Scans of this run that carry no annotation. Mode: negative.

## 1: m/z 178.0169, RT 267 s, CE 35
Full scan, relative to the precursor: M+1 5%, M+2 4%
<peaks>
178.0168  100
80.9638  25
106.9795  14
150.0219  13
70.0285  11
79.9559  10
134.0346  3
121.9904  2
94.9794  2
133.9902  1
</peaks>

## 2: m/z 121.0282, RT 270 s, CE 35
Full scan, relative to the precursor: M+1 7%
<peaks>
121.0282  100
93.0332  10
67.0005  1
</peaks>

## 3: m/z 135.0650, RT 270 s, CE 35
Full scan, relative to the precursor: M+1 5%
<peaks>
87.0438  100
92.0241  39
85.0282  17
135.0650  14
69.0332  10
71.0125  8
55.0176  6
</peaks>

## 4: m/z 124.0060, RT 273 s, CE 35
<peaks>
124.0060  100
79.9559  38
</peaks>

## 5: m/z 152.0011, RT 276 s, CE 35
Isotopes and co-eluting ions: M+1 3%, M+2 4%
<peaks>
152.0011  100
106.9795  18
79.9559  14
80.9638  5
88.0389  2
</peaks>

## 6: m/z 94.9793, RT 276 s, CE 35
<peaks>
76.9686  100
94.9793  70
79.9559  5
</peaks>

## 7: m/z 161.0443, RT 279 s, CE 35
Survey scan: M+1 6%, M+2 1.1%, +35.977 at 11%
<peaks>
119.0238  100
75.0072  58
101.0231  44
96.9646  39
71.0318  36
59.0123  27
</peaks>

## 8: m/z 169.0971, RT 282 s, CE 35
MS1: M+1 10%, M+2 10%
<peaks>
169.0972  100
125.0958  14
71.0124  6
125.0343  4
152.9634  3
</peaks>

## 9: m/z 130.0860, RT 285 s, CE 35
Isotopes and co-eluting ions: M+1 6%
<peaks>
130.0860  100
84.0800  1
</peaks>

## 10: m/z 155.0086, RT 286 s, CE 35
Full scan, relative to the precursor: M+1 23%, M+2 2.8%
<peaks>
111.0187  100
</peaks>

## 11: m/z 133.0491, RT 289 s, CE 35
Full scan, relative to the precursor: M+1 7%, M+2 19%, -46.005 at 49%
<peaks>
133.0497  100
87.0438  58
57.0332  7
90.9699  6
85.0280  3
69.0332  3
</peaks>

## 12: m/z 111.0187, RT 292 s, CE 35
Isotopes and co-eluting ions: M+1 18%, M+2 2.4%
<peaks>
111.0187  100
67.0287  7
68.0130  4
91.2454  4
75.6767  2
94.6399  2
69.5116  2
75.4897  2
64.3710  2
57.2773  2
</peaks>

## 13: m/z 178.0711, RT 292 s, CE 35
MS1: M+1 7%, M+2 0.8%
<peaks>
60.9918  100
116.0703  7
</peaks>

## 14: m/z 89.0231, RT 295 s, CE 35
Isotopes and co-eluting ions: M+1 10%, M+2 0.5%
<peaks>
74.9894  100
59.0125  30
73.0193  25
75.9605  15
72.9918  14
89.0229  9
50.9862  6
67.0205  6
</peaks>

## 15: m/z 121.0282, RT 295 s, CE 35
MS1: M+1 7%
<peaks>
121.0282  100
93.0334  7
108.0204  2
94.9918  1
53.0294  1
</peaks>

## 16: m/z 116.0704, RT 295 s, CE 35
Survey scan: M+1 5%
<peaks>
59.9840  100
74.0233  71
116.0705  42
86.0235  21
72.0441  10
98.0235  8
</peaks>

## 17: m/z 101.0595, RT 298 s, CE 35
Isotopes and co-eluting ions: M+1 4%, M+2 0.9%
<peaks>
101.0594  100
56.9945  77
60.9918  44
99.0414  3
</peaks>

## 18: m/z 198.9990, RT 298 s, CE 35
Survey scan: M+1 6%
<peaks>
128.9956  100
68.9944  28
58.9925  22
146.9864  14
70.0285  12
</peaks>

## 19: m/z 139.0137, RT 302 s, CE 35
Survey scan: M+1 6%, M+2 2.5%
<peaks>
95.0237  100
67.0289  8
</peaks>

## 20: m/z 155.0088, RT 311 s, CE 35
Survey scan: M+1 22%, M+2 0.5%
<peaks>
111.0188  100
93.0333  4
</peaks>

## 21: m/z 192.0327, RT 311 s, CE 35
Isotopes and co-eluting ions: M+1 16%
<peaks>
75.0076  100
105.0544  30
59.0122  22
95.0189  19
</peaks>

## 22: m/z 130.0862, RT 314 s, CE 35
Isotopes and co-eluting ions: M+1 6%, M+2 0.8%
<peaks>
130.0861  100
86.0597  5
112.0392  3
86.0235  1
70.0285  1
68.9945  1
113.0229  1
50.8975  1
</peaks>

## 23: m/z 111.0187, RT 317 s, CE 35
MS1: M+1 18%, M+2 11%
<peaks>
111.0186  100
57.4837  8
91.2462  8
91.2411  7
106.6810  7
99.2551  7
74.5131  6
82.3431  6
101.9423  6
67.4240  6
</peaks>

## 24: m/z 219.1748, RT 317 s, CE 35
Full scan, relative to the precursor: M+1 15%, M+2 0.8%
<peaks>
219.1749  100
219.2653  1
219.2181  1
219.0965  1
219.1165  1
219.2121  1
</peaks>

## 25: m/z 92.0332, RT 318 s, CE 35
<peaks>
92.0332  100
74.0227  3
90.0176  2
75.9891  1
55.9703  1
</peaks>

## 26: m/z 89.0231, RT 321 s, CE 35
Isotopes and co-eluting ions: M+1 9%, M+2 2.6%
<peaks>
74.9894  100
75.9610  15
59.0126  14
72.9920  9
89.0234  8
60.8891  5
</peaks>

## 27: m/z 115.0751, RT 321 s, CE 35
<peaks>
71.0125  100
115.0751  37
71.0488  14
68.9943  6
</peaks>

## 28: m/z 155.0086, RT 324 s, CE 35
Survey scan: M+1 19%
<peaks>
113.0593  100
113.0342  82
113.0254  58
90.9700  57
112.0218  47
70.0285  27
99.9327  15
111.9337  14
</peaks>

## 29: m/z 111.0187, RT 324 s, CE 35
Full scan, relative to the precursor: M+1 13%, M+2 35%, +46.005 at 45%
<peaks>
68.9944  100
83.4056  7
56.2929  7
80.0022  7
56.7841  6
56.3708  6
</peaks>

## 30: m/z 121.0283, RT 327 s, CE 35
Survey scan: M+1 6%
<peaks>
121.0282  100
93.0332  6
71.0125  3
94.9915  3
108.0205  2
92.9580  1
95.0684  1
</peaks>

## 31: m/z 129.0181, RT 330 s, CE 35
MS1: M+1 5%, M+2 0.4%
<peaks>
67.0176  100
58.9925  66
68.9944  62
57.0333  39
85.0282  20
129.0172  12
83.0126  5
</peaks>

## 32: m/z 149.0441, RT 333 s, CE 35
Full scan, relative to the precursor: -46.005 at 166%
<peaks>
149.0443  100
89.0228  61
73.0280  44
75.0074  32
59.0125  15
</peaks>

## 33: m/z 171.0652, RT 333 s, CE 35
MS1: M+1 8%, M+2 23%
<peaks>
154.9464  100
155.0450  13
129.0907  9
58.0285  7
111.0549  6
111.0803  6
111.0438  5
71.0122  4
</peaks>

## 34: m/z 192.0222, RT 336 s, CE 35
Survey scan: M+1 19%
<peaks>
75.0075  100
131.0221  93
85.0280  89
57.0331  65
105.0179  64
129.0174  59
71.0124  55
105.0543  41
65.0132  37
67.0175  31
</peaks>

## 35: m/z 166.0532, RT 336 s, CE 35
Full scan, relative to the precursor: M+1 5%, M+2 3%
<peaks>
166.0531  100
79.9559  33
80.9638  3
</peaks>

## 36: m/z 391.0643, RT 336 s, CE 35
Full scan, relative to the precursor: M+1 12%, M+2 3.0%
<peaks>
129.0180  100
191.0188  15
85.0282  14
199.0368  9
57.0332  7
</peaks>

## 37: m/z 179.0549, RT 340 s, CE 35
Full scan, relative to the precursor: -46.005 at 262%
<peaks>
89.0230  100
179.0552  97
161.0447  78
135.0435  72
75.0074  47
90.9220  39
158.1849  36
59.0123  29
</peaks>

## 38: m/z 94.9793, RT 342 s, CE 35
<peaks>
76.9686  100
94.9792  62
</peaks>

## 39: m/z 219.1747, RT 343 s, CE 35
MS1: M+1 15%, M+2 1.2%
<peaks>
219.1748  100
219.2650  1
219.1309  1
219.0963  1
219.1165  1
219.1390  1
</peaks>

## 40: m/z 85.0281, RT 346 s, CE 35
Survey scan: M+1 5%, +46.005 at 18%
<peaks>
58.3621  100
53.9888  98
65.4597  86
54.5532  85
</peaks>

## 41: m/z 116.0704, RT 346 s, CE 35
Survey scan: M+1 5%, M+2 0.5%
<peaks>
116.0704  100
98.0236  3
72.0441  3
113.9260  1
57.0482  1
</peaks>

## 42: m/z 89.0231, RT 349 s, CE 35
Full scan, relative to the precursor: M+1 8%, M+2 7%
<peaks>
74.9894  100
59.0124  17
75.9608  16
56.2529  5
</peaks>

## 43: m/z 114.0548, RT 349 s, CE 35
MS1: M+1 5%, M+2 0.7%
<peaks>
114.0548  100
66.0335  2
86.0232  1
</peaks>

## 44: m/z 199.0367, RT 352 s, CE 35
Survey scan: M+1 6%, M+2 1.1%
<peaks>
199.0368  100
62.9628  93
80.9733  26
128.9955  5
</peaks>

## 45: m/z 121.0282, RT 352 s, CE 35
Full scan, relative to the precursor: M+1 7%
<peaks>
121.0282  100
93.0332  9
94.9916  2
108.0201  2
74.9681  1
</peaks>

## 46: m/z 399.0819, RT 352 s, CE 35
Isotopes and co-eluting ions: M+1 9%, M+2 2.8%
<peaks>
199.0367  100
62.9627  15
</peaks>

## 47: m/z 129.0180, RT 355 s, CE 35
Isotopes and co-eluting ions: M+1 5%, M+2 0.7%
<peaks>
67.0175  100
58.9925  58
68.9944  55
57.0332  43
85.0281  18
129.0185  11
55.0176  5
83.0126  4
</peaks>

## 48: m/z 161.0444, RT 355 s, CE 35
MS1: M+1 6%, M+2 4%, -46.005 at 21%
<peaks>
117.0545  100
96.9648  83
71.0126  77
119.0237  54
126.1048  30
118.9552  30
</peaks>

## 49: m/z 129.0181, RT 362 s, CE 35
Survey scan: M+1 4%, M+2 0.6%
<peaks>
88.0390  100
87.0437  9
</peaks>

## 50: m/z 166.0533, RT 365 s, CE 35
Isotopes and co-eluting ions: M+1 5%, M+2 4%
<peaks>
166.0532  100
79.9560  35
80.9638  3
</peaks>

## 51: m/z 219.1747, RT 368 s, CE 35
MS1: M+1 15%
<peaks>
219.1748  100
219.0912  1
219.1402  1
219.2198  1
219.2469  1
219.2721  1
</peaks>

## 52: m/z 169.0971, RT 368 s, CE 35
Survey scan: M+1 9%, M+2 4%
<peaks>
169.0970  100
125.0596  11
71.0125  6
125.0961  5
95.0238  3
152.0538  3
140.0705  3
137.0198  3
160.7985  2
99.0633  2
</peaks>

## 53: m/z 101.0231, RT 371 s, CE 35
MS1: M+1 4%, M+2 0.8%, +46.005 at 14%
<peaks>
56.9945  100
60.9918  50
57.0332  7
71.0126  5
</peaks>

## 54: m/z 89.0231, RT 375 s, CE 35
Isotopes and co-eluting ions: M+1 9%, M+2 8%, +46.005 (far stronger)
<peaks>
74.9894  100
59.0126  16
75.9608  14
59.1599  7
56.2102  6
66.7780  6
67.7634  6
52.8074  5
</peaks>

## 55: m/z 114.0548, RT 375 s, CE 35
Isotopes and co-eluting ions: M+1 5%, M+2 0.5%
<peaks>
114.0548  100
66.0335  2
86.0234  1
</peaks>

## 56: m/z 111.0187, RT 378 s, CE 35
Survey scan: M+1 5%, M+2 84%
<peaks>
111.0187  100
67.0287  22
91.2433  12
66.1761  11
92.1082  11
54.8044  11
65.5096  10
99.2767  10
</peaks>

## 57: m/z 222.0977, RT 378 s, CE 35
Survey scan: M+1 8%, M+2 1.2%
<peaks>
60.9918  100
73.0281  40
101.0230  35
71.0125  12
59.9839  10
59.0125  9
130.0497  9
57.0332  9
87.0074  6
83.0124  4
</peaks>

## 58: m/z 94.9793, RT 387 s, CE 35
<peaks>
76.9686  100
94.9792  62
</peaks>

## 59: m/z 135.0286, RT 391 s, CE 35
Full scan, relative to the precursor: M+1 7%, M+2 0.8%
<peaks>
75.0074  100
135.0286  68
72.9918  15
89.0231  10
117.0180  7
59.0125  6
</peaks>

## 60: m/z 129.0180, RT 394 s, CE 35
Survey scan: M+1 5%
<peaks>
85.0280  100
87.0438  93
88.0392  41
80.9767  25
</peaks>

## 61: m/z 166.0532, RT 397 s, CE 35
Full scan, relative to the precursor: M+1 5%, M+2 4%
<peaks>
166.0532  100
79.9560  35
80.9638  3
</peaks>

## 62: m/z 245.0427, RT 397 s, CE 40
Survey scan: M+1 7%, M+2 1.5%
<peaks>
152.9947  100
78.9576  62
171.0053  56
245.0426  22
96.9683  5
</peaks>

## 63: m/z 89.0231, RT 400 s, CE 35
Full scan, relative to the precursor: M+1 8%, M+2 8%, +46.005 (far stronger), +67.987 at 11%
<peaks>
74.9894  100
75.9608  15
59.0124  9
65.0198  6
</peaks>

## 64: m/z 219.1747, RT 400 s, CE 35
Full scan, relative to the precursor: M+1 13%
<peaks>
219.1748  100
181.0708  1
149.0002  1
157.0107  1
80.9152  1
</peaks>

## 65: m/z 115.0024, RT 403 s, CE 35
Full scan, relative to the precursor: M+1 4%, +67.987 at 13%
<peaks>
71.0125  100
115.0024  9
</peaks>

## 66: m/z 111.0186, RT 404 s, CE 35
<peaks>
80.9638  100
111.0186  26
</peaks>

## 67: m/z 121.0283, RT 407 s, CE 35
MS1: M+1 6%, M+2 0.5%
<peaks>
121.0282  100
93.0333  11
76.9576  3
94.9918  2
108.0204  2
</peaks>

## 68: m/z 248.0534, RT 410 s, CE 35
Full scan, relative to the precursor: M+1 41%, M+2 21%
<peaks>
196.0640  100
166.0533  83
119.0336  40
101.0231  40
120.0371  24
102.0265  22
89.0230  20
122.0438  17
104.0332  16
59.0125  16
</peaks>

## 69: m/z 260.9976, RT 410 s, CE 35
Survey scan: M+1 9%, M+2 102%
<peaks>
78.9175  100
80.9155  39
</peaks>

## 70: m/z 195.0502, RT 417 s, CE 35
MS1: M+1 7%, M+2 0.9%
<peaks>
75.0074  100
195.0501  82
177.0394  33
129.0180  23
89.0231  20
87.0074  11
71.0125  10
59.0125  9
72.9918  7
159.0287  5
</peaks>

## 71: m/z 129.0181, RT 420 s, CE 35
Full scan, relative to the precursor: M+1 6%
<peaks>
85.0282  100
58.9925  59
68.9944  54
67.0176  32
129.0176  16
57.0333  12
</peaks>

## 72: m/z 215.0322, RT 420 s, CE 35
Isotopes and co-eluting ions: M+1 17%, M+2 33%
<peaks>
215.0319  100
165.1070  46
68.9951  46
141.1019  40
52.0438  39
</peaks>

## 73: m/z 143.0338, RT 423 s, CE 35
<peaks>
71.0125  100
115.0025  62
56.9945  34
101.0598  28
87.0076  26
83.0490  18
100.9844  13
99.0075  8
91.9551  6
111.0385  6
</peaks>

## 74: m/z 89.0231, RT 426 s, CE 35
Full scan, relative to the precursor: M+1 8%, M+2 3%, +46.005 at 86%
<peaks>
74.9893  100
72.9917  30
73.0192  20
60.0159  16
59.0125  15
</peaks>

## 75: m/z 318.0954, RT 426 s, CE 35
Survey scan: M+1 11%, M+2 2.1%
<peaks>
171.0053  100
78.9576  43
124.9996  33
197.0211  25
152.9947  24
60.9918  23
182.0578  13
226.0481  10
96.9682  8
181.0262  5
</peaks>

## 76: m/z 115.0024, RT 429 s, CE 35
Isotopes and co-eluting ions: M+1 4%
<peaks>
71.0125  100
115.0025  9
</peaks>

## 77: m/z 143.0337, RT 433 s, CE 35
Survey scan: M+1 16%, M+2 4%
<peaks>
71.0125  100
115.0025  50
56.9945  30
87.0074  27
101.0595  25
83.0490  11
127.0502  11
59.0126  6
112.9874  5
</peaks>

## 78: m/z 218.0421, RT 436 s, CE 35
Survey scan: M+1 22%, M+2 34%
<peaks>
124.0061  100
209.1684  29
100.9871  29
91.2020  26
79.7224  24
85.8143  23
87.8566  21
59.5972  21
66.3180  21
51.5821  19
</peaks>

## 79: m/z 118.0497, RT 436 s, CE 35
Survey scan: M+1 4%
<peaks>
72.0078  100
74.0234  96
118.0497  41
89.0416  20
60.0433  5
</peaks>

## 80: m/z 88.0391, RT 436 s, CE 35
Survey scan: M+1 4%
<peaks>
88.0391  100
88.0615  2
</peaks>

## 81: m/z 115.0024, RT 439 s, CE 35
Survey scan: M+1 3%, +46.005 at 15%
<peaks>
73.0280  100
60.9918  66
72.9683  29
99.0075  16
71.0126  13
88.0381  12
74.9924  10
59.0124  9
</peaks>

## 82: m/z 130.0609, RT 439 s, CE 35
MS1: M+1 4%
<peaks>
89.0423  100
88.0391  60
85.0282  24
87.0439  10
71.0125  10
113.0229  8
74.0233  7
73.0281  7
87.0550  4
</peaks>

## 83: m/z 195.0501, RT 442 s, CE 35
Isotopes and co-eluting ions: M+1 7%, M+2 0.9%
<peaks>
75.0074  100
195.0501  80
177.0394  29
129.0180  23
89.0231  16
59.0125  13
87.0074  12
71.0125  9
72.9918  8
99.0075  7
</peaks>

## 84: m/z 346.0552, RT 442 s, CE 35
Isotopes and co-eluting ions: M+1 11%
<peaks>
78.9577  100
96.9683  37
134.0460  13
346.0557  4
</peaks>

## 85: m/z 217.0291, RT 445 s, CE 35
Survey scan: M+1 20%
<peaks>
53.3031  100
89.0231  98
102.5315  97
180.8933  96
179.4657  93
142.1359  88
59.3779  84
57.2945  83
</peaks>

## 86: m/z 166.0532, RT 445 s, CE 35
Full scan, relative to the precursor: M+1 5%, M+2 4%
<peaks>
166.0532  100
79.9560  34
80.9638  3
122.0312  3
</peaks>

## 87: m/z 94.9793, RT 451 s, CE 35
<peaks>
76.9687  100
94.9792  64
</peaks>

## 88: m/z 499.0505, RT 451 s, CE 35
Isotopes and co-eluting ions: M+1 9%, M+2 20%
<peaks>
124.0061  100
</peaks>

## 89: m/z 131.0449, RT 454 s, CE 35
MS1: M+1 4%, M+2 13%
<peaks>
90.9701  100
116.0245  37
115.0405  26
120.1236  23
</peaks>

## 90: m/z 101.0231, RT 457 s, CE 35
<peaks>
59.0125  100
57.0333  76
59.0488  20
59.0237  15
</peaks>

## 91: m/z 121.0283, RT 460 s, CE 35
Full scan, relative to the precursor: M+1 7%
<peaks>
121.0282  100
93.0332  10
94.9915  2
</peaks>

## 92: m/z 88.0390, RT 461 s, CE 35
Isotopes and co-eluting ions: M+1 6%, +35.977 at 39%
<peaks>
88.0391  100
71.0124  1
</peaks>

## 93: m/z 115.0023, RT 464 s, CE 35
<peaks>
71.0125  100
71.0490  19
115.0031  10
68.9946  7
59.0126  5
</peaks>

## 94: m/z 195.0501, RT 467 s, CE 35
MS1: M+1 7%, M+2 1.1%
<peaks>
75.0073  100
195.0499  67
129.0179  49
99.0074  25
159.0287  22
87.0074  15
59.0124  11
71.0124  9
89.0231  8
85.0281  7
</peaks>

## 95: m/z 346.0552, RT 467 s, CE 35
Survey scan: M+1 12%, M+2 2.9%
<peaks>
78.9576  100
96.9682  34
134.0459  15
150.9791  5
346.0558  4
</peaks>

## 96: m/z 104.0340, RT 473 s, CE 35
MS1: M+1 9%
<peaks>
72.0077  100
74.0234  98
104.0340  67
60.0078  42
</peaks>

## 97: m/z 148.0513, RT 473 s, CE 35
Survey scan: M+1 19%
<peaks>
104.0614  100
131.0441  76
105.0648  41
59.0125  5
71.0125  4
</peaks>

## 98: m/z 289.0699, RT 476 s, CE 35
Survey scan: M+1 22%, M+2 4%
<peaks>
168.0237  100
166.0168  94
80.9638  19
79.9558  14
167.0202  13
124.0060  11
169.0140  5
137.0095  4
</peaks>

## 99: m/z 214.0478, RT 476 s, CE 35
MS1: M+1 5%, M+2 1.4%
<peaks>
140.0105  100
78.9576  60
214.0479  37
152.9947  25
</peaks>

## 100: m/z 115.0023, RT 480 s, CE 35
<peaks>
73.0282  100
60.9918  95
72.9683  35
74.9923  15
59.0123  9
</peaks>

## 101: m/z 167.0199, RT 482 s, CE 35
<peaks>
68.9944  100
79.9559  24
80.9638  15
167.0199  12
80.9554  5
95.9604  5
137.0092  4
</peaks>

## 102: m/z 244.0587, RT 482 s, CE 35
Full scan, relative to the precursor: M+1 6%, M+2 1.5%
<peaks>
78.9577  100
96.9682  67
60.9918  59
95.9604  27
122.9840  25
152.0107  20
</peaks>

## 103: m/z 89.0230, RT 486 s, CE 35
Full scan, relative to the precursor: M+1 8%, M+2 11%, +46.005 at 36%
<peaks>
74.9894  100
59.0125  15
75.9607  12
71.0124  8
62.8890  7
69.0046  7
</peaks>

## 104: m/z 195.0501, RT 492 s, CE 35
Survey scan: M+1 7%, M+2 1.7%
<peaks>
75.0074  100
195.0501  75
129.0179  47
159.0287  18
99.0074  17
87.0073  15
71.0125  10
177.0390  9
85.0281  9
89.0229  8
</peaks>

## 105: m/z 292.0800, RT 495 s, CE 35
<peaks>
168.0235  100
124.0061  8
80.9638  8
79.9558  6
</peaks>

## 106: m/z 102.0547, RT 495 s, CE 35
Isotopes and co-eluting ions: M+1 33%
<peaks>
102.0547  100
73.0282  4
60.8891  1
</peaks>

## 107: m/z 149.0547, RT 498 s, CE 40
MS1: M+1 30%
<peaks>
104.0614  100
131.0441  62
105.0648  46
149.0548  32
103.0582  5
</peaks>

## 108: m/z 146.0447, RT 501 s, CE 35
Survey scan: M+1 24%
<peaks>
102.0547  100
128.0340  57
146.0447  39
</peaks>

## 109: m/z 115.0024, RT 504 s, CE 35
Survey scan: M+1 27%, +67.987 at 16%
<peaks>
71.0125  100
72.0157  11
59.0124  9
115.0022  9
68.9944  8
71.0487  8
87.0074  5
</peaks>

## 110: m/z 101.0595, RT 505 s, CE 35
<peaks>
59.0125  100
57.0332  63
59.0236  19
59.0489  18
</peaks>

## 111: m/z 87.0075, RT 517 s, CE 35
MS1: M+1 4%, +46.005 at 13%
<peaks>
87.0074  100
72.9918  14
59.0125  2
65.9762  1
</peaks>

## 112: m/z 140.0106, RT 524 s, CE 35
<peaks>
78.9577  100
140.0106  8
</peaks>

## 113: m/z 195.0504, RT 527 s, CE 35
<peaks>
75.0074  100
107.0490  69
195.0500  58
80.9638  42
129.0177  37
151.0397  24
176.9289  18
</peaks>

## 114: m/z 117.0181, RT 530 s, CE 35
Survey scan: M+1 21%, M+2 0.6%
<peaks>
73.0282  100
117.0181  25
99.0074  9
</peaks>

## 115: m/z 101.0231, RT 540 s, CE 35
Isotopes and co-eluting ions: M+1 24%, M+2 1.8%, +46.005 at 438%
<peaks>
56.9945  100
60.9918  53
101.0230  18
57.0332  4
</peaks>

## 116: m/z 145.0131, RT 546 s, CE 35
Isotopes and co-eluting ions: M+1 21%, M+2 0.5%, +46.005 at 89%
<peaks>
101.0231  100
73.0281  14
145.0133  13
57.0332  9
56.9943  6
71.0123  4
</peaks>

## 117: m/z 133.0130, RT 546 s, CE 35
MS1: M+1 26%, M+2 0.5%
<peaks>
115.0024  100
71.0125  45
133.0129  39
72.9917  9
89.0231  8
</peaks>

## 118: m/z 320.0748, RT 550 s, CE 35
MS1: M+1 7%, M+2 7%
<peaks>
78.9577  100
96.9683  47
138.9788  5
110.0348  5
</peaks>

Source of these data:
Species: Mus musculus
Acquired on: Thermo Q Exactive Orbitrap
Preparation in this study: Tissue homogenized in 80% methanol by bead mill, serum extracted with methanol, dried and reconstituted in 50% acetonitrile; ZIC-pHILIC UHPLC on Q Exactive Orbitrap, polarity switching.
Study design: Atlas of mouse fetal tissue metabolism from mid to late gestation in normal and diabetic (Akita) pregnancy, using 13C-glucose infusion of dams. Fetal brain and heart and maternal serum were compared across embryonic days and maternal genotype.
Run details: treatment: 13C-glucose infusion of dam for 3 hours; genotype: Akita diabetic dam; health: diabetic pregnancy (hyperglycemic); time: embryonic day 12; material: fetal heart
Project: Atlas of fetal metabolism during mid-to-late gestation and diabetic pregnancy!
